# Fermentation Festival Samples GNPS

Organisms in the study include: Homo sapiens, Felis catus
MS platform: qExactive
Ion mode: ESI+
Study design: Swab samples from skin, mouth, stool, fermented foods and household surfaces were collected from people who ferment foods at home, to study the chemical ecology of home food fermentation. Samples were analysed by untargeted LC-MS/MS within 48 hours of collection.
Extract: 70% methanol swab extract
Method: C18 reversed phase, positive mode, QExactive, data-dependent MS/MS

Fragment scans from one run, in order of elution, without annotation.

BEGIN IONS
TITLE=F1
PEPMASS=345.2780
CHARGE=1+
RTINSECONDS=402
285.2572 100
145.1010 74
159.1166 39
173.1323 35
131.0855 29
187.1480 17
105.0701 14
133.1011 13
119.0857 11
147.1167 9
END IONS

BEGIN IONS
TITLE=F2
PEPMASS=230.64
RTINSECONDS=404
189.1217 100
198.1269 51
116.9861 38
210.1270 32
168.1165 21
180.1161 19
134.9964 15
219.1320 11
177.1216 11
115.0069 10
END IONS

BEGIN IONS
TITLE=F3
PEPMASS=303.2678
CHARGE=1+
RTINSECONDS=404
303.2678 100
121.1013 82
133.1010 60
119.0858 51
107.0857 49
285.2570 48
145.1012 46
135.1167 45
109.1015 44
131.0855 44
END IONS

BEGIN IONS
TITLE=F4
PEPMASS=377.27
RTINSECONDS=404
377.2658 100
125.0210 39
113.0599 12
295.2626 10
END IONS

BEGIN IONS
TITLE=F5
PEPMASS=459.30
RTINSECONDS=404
199.0236 100
127.0390 24
217.0341 20
171.0286 12
153.0180 9
END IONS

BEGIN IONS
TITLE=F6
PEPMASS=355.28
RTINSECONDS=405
113.0599 100
277.2521 65
295.2626 19
END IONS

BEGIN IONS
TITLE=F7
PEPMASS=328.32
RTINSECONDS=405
311.2940 100
310.3098 37
109.1016 18
328.3213 13
123.1169 8
111.1170 6
END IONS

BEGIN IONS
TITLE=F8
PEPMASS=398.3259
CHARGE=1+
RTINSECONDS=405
121.1011 100
321.2784 99
303.2670 61
109.1015 57
135.1167 56
107.0858 54
285.2582 47
119.0860 43
113.0599 42
133.1010 40
END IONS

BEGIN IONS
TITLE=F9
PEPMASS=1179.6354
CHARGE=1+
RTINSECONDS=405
601.3107 100
315.0963 47
499.2425 30
527.2375 29
545.2481 19
259.0338 14
471.1750 12
179.0677 5
443.1798 5
501.2579 5
END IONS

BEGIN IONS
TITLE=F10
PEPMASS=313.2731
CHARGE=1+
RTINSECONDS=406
109.1014 100
113.0599 80
123.1170 43
169.1225 24
111.1170 18
313.2756 15
137.1325 13
267.2672 13
107.0858 13
135.1165 12
END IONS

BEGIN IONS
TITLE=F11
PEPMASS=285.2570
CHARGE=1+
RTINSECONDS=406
285.2573 100
145.1010 25
159.1166 25
173.1322 21
187.1479 17
131.0856 14
133.1009 11
121.1012 10
105.0701 10
147.1167 9
END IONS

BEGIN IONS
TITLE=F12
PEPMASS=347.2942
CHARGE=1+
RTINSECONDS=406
189.1636 100
147.1167 90
203.1793 86
161.1324 80
301.2880 72
121.1013 69
109.1015 66
135.1168 62
107.0858 54
133.1011 54
END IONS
